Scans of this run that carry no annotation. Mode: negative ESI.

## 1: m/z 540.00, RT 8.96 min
mz,intensity
540.0000,999

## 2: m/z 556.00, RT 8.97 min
mz,intensity
556.0000,999

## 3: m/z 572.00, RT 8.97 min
mz,intensity
572.0000,999

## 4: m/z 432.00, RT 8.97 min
mz,intensity
432.0000,999

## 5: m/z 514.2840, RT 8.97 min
mz,intensity
514.2840,999

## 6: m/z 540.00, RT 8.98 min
mz,intensity
540.0000,999

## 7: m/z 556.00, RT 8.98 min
mz,intensity
556.0000,999

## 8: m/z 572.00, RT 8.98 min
mz,intensity
572.0000,999
124.0070,8

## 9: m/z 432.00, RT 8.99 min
mz,intensity
432.0000,999

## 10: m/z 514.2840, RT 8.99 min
mz,intensity
514.2840,999

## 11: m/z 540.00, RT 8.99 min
mz,intensity
540.0000,999

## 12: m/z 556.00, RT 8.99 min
mz,intensity
556.0000,999

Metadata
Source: Mus musculus
Acquired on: Thermo TSQ Quantiva
Method: bile acid analysis, targeted LC-MS
Genotype: wild type (TCF7L2 LoxP/LoxP control)
Treatment: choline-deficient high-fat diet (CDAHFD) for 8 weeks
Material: Intestine
Project: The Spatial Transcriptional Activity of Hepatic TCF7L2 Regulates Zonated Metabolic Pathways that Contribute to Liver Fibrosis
